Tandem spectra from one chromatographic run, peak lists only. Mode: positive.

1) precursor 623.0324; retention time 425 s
269.9341, 4
289.9414, 4
331.9542, 13
351.9633, 4
353.9557, 4
393.9721, 20
413.9767, 9
415.9725, 15
455.9892, 15
457.9848, 8
475.9950, 20
477.9879, 39
540.0052, 100
541.0043, 12
558.0154, 26
623.0323, 94

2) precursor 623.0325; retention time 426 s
125.9942, 4
287.9437, 4
289.9445, 4
290.9228, 6
291.9417, 5
292.9272, 4
311.9456, 4
331.9526, 13
351.9622, 11
352.9443, 5
353.9575, 5
373.9647, 9
393.9706, 19
395.9684, 4
413.9762, 14
415.9727, 17
455.9870, 20
457.9839, 8
475.9940, 24
477.9902, 42
478.9886, 4
494.0029, 6
540.0049, 100
541.0071, 14
542.0110, 4
558.0147, 42
559.0250, 5
623.0310, 99

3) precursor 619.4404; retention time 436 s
168.0092, 4
226.9839, 3
247.9290, 3
285.9530, 3
287.9430, 5
289.9442, 8
291.9368, 4
331.9541, 10
349.9646, 4
351.9613, 10
353.9568, 3
373.9672, 4
391.9753, 4
393.9674, 14
413.9790, 17
415.9720, 15
455.9838, 20
457.9749, 3
475.9935, 16
476.9934, 7
477.9894, 51
478.9851, 6
494.0040, 3
496.0103, 4
540.0065, 100
541.0256, 6
558.0164, 27
559.0243, 5

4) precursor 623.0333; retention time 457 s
125.9911, 4
269.9391, 4
274.9364, 4
289.9414, 6
331.9540, 15
349.9681, 4
351.9623, 9
393.9694, 23
395.9670, 3
411.9773, 4
413.9735, 12
414.9656, 3
415.9717, 12
455.9838, 17
457.9800, 5
475.9956, 21
477.9874, 38
478.9854, 6
540.0060, 77
541.0089, 12
558.0142, 28
559.0208, 4
623.0315, 100

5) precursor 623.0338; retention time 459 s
247.9322, 4
269.9369, 5
287.9439, 4
288.9350, 3
289.9457, 9
331.9536, 13
351.9605, 6
353.9555, 6
373.9635, 4
393.9703, 20
413.9764, 13
415.9686, 16
455.9857, 16
457.9870, 6
475.9925, 20
476.9947, 5
477.9859, 44
540.0038, 85
541.0048, 12
558.0144, 30
623.0289, 100

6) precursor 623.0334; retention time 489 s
287.9467, 4
289.9457, 9
290.9281, 3
291.9376, 4
329.9518, 3
331.9515, 7
333.9467, 5
351.9592, 6
353.9561, 6
373.9655, 5
393.9723, 23
413.9731, 10
415.9771, 16
455.9886, 20
457.9830, 6
475.9908, 16
477.9887, 29
478.9926, 4
540.0056, 94
541.0092, 13
558.0173, 31
559.0159, 6
602.0224, 3
623.0331, 100

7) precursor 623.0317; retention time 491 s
125.9909, 6
269.9399, 4
274.9297, 3
287.9471, 5
289.9469, 7
291.9407, 4
292.9239, 5
309.9548, 4
311.9478, 5
331.9541, 14
333.9477, 4
351.9619, 11
353.9607, 5
373.9632, 4
393.9715, 25
413.9799, 11
415.9728, 15
455.9883, 22
457.9899, 5
475.9946, 23
477.9933, 38
478.9925, 6
540.0075, 100
541.0094, 14
542.0128, 4
558.0168, 37
559.0207, 4
623.0326, 94

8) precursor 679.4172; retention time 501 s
128.9496, 5
679.4207, 100

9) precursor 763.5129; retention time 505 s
283.2593, 5
763.5172, 100

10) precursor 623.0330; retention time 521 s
125.9938, 4
247.9287, 4
289.9409, 7
290.9320, 6
329.9593, 4
331.9554, 8
333.9525, 4
351.9589, 6
352.9459, 4
373.9711, 4
391.9727, 4
393.9745, 12
395.9688, 6
413.9771, 9
415.9702, 16
455.9870, 19
457.9837, 10
475.9933, 15
477.9902, 38
478.9868, 8
540.0063, 85
541.0062, 10
558.0162, 24
623.0303, 100

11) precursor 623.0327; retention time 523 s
125.9893, 5
204.9754, 6
269.9381, 6
287.9460, 4
289.9443, 6
291.9367, 4
310.9989, 4
329.9594, 4
331.9531, 9
333.9500, 6
351.9642, 9
353.9606, 7
354.9394, 4
393.9750, 22
395.9643, 7
413.9811, 10
415.9738, 16
416.9638, 4
455.9893, 21
457.9812, 11
475.9913, 20
477.9898, 42
478.9790, 5
540.0056, 100
541.0103, 13
558.0151, 39
559.0211, 4
623.0325, 100

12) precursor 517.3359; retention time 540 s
114.0286, 4
146.0262, 4
165.0933, 4
213.0787, 4
311.2966, 41
312.0390, 6
312.3006, 15
381.3004, 7
501.5637, 4
517.3346, 100

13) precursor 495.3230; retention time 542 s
133.0889, 8
184.8889, 8
185.8962, 7
226.0654, 5
288.9930, 6
311.2950, 42
312.2917, 21
381.2875, 6
495.3181, 100

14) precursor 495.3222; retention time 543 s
95.0833, 5
109.1058, 5
137.0670, 3
184.8903, 7
218.1043, 3
310.8395, 3
311.2923, 61
312.2982, 7
313.2977, 4
375.9995, 3
495.3255, 100

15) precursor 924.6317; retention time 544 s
140.0667, 5
275.9096, 6
334.7936, 5
379.9045, 5
433.2312, 5
922.0127, 15
923.0494, 5
924.6339, 100

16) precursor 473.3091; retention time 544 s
133.0879, 32
169.1581, 12
177.1064, 14
284.8131, 20
311.2996, 100
312.2935, 39
471.3516, 15
473.3050, 96

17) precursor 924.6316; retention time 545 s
265.1697, 2
922.0069, 3
923.0141, 2
924.6359, 100

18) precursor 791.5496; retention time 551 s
312.2979, 1
791.5494, 100

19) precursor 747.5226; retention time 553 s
311.2959, 1
747.5244, 100

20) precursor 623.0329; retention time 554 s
274.9286, 4
289.9432, 9
331.9565, 9
351.9609, 4
353.9630, 5
393.9743, 11
395.9689, 4
413.9804, 6
415.9733, 12
455.9935, 17
475.9957, 19
477.9933, 30
540.0072, 80
541.0081, 12
558.0209, 33
623.0347, 100

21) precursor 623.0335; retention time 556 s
125.9895, 4
269.9343, 6
274.9347, 4
289.9412, 6
290.9289, 5
331.9551, 9
349.9598, 4
351.9635, 11
352.9441, 4
353.9552, 4
393.9699, 19
413.9749, 13
415.9750, 13
416.9633, 9
455.9868, 11
457.9844, 6
475.9942, 16
477.9860, 39
478.9863, 5
540.0079, 74
541.0037, 11
558.0161, 25
559.0224, 4
623.0349, 100

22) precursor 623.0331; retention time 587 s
289.9420, 5
290.9274, 4
291.9383, 4
329.9596, 4
331.9566, 11
351.9618, 7
393.9729, 18
413.9775, 10
415.9751, 15
455.9911, 15
457.9853, 6
475.9957, 18
477.9922, 34
478.9926, 4
540.0085, 84
541.0110, 8
558.0197, 25
623.0345, 100

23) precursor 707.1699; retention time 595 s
223.0665, 6
224.0634, 3
227.0357, 3
286.0048, 6
297.0774, 3
299.0590, 7
300.0623, 9
301.0505, 5
303.0205, 5
313.2726, 4
355.0746, 7
357.0811, 6
358.0556, 3
359.0617, 5
360.0309, 3
361.0213, 7
373.1036, 5
431.0924, 5
634.4064, 3
703.4863, 3
707.1650, 100

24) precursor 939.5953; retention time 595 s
231.1568, 4
415.1842, 3
416.1812, 3
620.3011, 4
638.3235, 6
939.5956, 100

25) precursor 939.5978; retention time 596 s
528.3087, 5
676.3638, 4
939.5961, 100

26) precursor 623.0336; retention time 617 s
287.9468, 4
289.9447, 6
290.9311, 4
309.9529, 4
329.9570, 4
331.9541, 11
333.9519, 4
349.9653, 4
351.9590, 7
353.9555, 4
373.9620, 4
391.9735, 3
393.9716, 22
395.9647, 4
411.9772, 4
413.9771, 13
415.9721, 16
416.9611, 4
455.9875, 20
457.9822, 6
475.9934, 19
477.9869, 38
478.9902, 6
540.0063, 100
541.0074, 12
558.0159, 36
559.0184, 5
623.0305, 84

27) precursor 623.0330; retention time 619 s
269.9409, 4
289.9434, 6
291.9378, 4
329.9599, 4
331.9558, 8
351.9599, 7
353.9568, 4
393.9706, 16
413.9779, 12
415.9742, 13
455.9889, 17
457.9852, 5
475.9953, 21
477.9895, 39
540.0065, 92
541.0079, 15
558.0176, 27
559.0204, 4
623.0322, 100

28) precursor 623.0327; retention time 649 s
125.9907, 4
248.9772, 3
287.9508, 3
289.9443, 6
331.9529, 9
351.9587, 7
352.9460, 5
393.9701, 19
395.9644, 4
413.9763, 16
415.9714, 12
455.9883, 17
457.9823, 7
475.9924, 18
477.9886, 40
478.9845, 5
540.0067, 100
541.0074, 12
558.0179, 35
559.0195, 6
623.0309, 95

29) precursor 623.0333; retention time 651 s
269.9380, 4
289.9436, 7
291.9395, 4
331.9519, 9
333.9509, 4
351.9605, 7
352.9520, 4
353.9567, 5
373.9635, 4
393.9704, 19
395.9648, 4
413.9778, 14
415.9740, 16
455.9881, 19
457.9872, 8
475.9948, 17
477.9899, 31
478.9904, 5
540.0059, 98
541.0089, 11
558.0179, 30
623.0319, 100

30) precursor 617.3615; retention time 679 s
219.1768, 100
260.1630, 13
336.1143, 43
338.1103, 16
351.1335, 20
353.1287, 20
615.5812, 66

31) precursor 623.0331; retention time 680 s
204.9758, 5
287.9486, 6
289.9409, 4
290.9228, 4
291.9379, 7
292.9240, 4
329.9593, 4
331.9527, 8
333.9495, 3
351.9586, 4
353.9529, 6
373.9754, 4
393.9690, 18
395.9722, 5
411.9861, 5
413.9834, 11
415.9703, 16
455.9908, 16
457.9784, 3
475.9920, 22
477.9901, 36
478.9739, 5
540.0046, 100
541.0070, 10
542.0074, 3
558.0151, 34
623.0322, 94

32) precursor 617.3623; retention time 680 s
203.1533, 5
219.1747, 100
220.1796, 5
225.9874, 5
259.1680, 6
290.1988, 5
291.1177, 9
336.1218, 9
338.1156, 9
339.1277, 8
351.1170, 15
352.1205, 11
354.1338, 8
363.1319, 7
405.1334, 5
477.9879, 5
493.1776, 5
615.5846, 21

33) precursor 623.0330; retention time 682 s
204.9725, 4
267.9430, 4
274.9380, 6
289.9471, 8
331.9559, 13
333.9502, 4
351.9586, 12
352.9523, 4
353.9514, 7
354.9495, 5
373.9606, 7
391.9724, 5
393.9714, 25
395.9673, 7
411.9753, 5
413.9773, 16
414.9611, 5
415.9765, 11
416.9684, 5
455.9861, 21
457.9839, 11
475.9908, 26
477.9901, 40
478.9810, 7
540.0070, 100
541.0081, 13
558.0189, 39
623.0322, 92

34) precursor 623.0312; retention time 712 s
134.0702, 13
158.9650, 12
174.0126, 11
248.9199, 13
281.0027, 17
336.9819, 12
352.9466, 11
393.9665, 26
475.9938, 32
477.9850, 30
537.2657, 12
540.0043, 100
541.0052, 13
558.0181, 60
623.0322, 85

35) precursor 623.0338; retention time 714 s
192.9917, 25
248.9821, 24
250.9108, 23
328.9580, 23
340.1030, 23
413.9795, 28
415.9771, 45
444.8690, 22
455.9519, 21
457.9914, 26
475.9976, 23
477.9863, 28
540.0045, 94
541.0039, 27
558.0112, 44
623.0307, 100

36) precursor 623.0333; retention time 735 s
147.9940, 43
177.0731, 41
320.0099, 41
415.9681, 41
436.9630, 39
475.9855, 42
477.9739, 91
540.0074, 100
540.9949, 75
558.0169, 64
560.0248, 57
623.0269, 97

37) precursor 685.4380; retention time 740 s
290.1170, 5
370.9609, 5
387.0079, 5
685.4351, 100

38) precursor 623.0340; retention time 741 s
226.9552, 26
252.9334, 24
287.1125, 22
353.9627, 37
433.9840, 23
455.9895, 21
488.2422, 23
540.0076, 100
623.0288, 87

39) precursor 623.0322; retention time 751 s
158.9598, 30
176.0680, 49
231.0059, 24
236.9109, 27
392.9153, 23
456.0069, 25
539.9991, 100
542.0460, 35
623.0295, 45

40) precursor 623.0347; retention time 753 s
90.9813, 45
158.9624, 38
226.9431, 57
227.9623, 38
274.9362, 80
392.9627, 49
457.9639, 42
477.9939, 42
540.0148, 52
558.0161, 100

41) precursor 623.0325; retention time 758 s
176.0646, 39
226.9486, 38
282.9779, 28
284.0145, 39
337.0203, 38
391.0222, 26
393.9673, 26
434.9732, 25
540.0006, 100
621.4214, 26

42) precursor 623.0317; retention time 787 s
158.9618, 12
162.0530, 12
166.9454, 11
200.9594, 12
206.9851, 11
216.9293, 21
226.9537, 24
246.9850, 11
247.0544, 10
261.1552, 12
269.9327, 15
289.9459, 11
329.9532, 10
330.9909, 13
332.0033, 11
351.9534, 16
393.9747, 33
401.0699, 10
413.2701, 10
413.9701, 20
455.9882, 14
476.0035, 30
477.9886, 13
540.0026, 100
558.0265, 22
623.0334, 73

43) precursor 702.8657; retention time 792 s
90.9719, 2
158.9648, 12
226.9512, 100
227.9526, 3
294.9409, 7
295.9484, 3
362.9272, 16
430.9121, 10
498.8969, 4

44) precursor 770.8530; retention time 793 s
158.9610, 10
195.0005, 4
226.9523, 100
227.9545, 3
294.9413, 8
362.9257, 25
363.9288, 4
430.9133, 22
498.9049, 4
566.8828, 3

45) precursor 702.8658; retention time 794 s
90.9793, 4
158.9629, 23
226.9507, 100
227.9559, 6
228.9548, 3
291.9006, 3
294.9375, 8
362.9254, 16
430.9124, 5
498.9050, 3

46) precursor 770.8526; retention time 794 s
90.9756, 5
158.9647, 12
195.0032, 4
226.9527, 100
227.9572, 2
228.9550, 4
294.9424, 6
359.8896, 2
362.9255, 24
363.9324, 3
364.9349, 2
430.9142, 20
431.9320, 3
432.9136, 2
498.9068, 6
566.8771, 4

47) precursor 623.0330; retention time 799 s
269.9967, 4
274.9362, 8
290.9278, 7
309.9545, 6
329.9552, 5
351.9575, 5
352.9447, 5
371.9665, 5
393.9691, 9
395.9696, 4
411.9692, 5
413.9689, 9
414.9717, 4
415.9754, 12
455.9904, 12
475.9961, 16
477.9893, 20
478.9902, 5
494.0233, 4
519.9988, 6
540.0048, 80
541.0068, 14
558.0159, 23
602.0062, 4
623.0369, 100

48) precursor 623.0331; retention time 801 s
204.9743, 5
245.9333, 4
248.9140, 4
267.9417, 7
269.9409, 4
289.9426, 6
290.9332, 5
291.9498, 4
331.9570, 8
349.9621, 4
351.9511, 5
373.9612, 5
393.9733, 23
413.9807, 11
415.9691, 17
455.9856, 19
457.9851, 4
475.9980, 15
477.9884, 39
540.0045, 90
541.0057, 11
558.0188, 32
623.0335, 100

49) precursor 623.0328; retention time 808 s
125.9915, 5
269.9380, 5
287.9482, 4
289.9443, 4
309.9536, 4
329.9523, 4
331.9521, 10
333.9485, 4
351.9616, 7
373.9604, 4
393.9710, 19
395.9631, 4
413.9779, 15
415.9742, 14
455.9888, 22
457.9864, 5
475.9956, 22
477.9873, 44
478.9856, 4
540.0057, 100
541.0103, 12
558.0165, 28
559.0258, 4
623.0330, 93

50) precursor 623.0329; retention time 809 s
125.9919, 4
289.9444, 5
311.9458, 3
331.9523, 12
333.9473, 4
351.9611, 7
352.9466, 3
353.9578, 5
393.9719, 19
395.9697, 5
413.9758, 15
415.9738, 15
455.9893, 17
457.9843, 7
475.9935, 21
477.9893, 36
478.9839, 4
540.0059, 100
541.0074, 10
558.0164, 34
623.0329, 90

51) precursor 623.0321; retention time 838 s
331.9542, 10
351.9604, 6
353.9553, 4
393.9706, 22
395.9637, 5
413.9797, 12
415.9722, 13
455.9870, 21
457.9828, 5
475.9931, 19
477.9895, 33
478.9838, 4
540.0058, 91
541.0093, 13
558.0162, 31
623.0315, 100

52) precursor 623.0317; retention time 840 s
125.9913, 5
287.9491, 4
289.9424, 5
290.9251, 4
331.9529, 10
333.9446, 4
351.9598, 9
353.9565, 4
373.9628, 4
393.9704, 16
413.9784, 11
415.9738, 15
455.9854, 19
457.9834, 7
475.9924, 18
477.9891, 39
478.9845, 4
540.0050, 100
541.0057, 12
558.0173, 33
559.0161, 4
623.0318, 100

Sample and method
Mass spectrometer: maXis
Sample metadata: setting: bioreactor; time: 1 h; treatment: Leucochoic acid
Data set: Bile Acid Bioreactor Samples
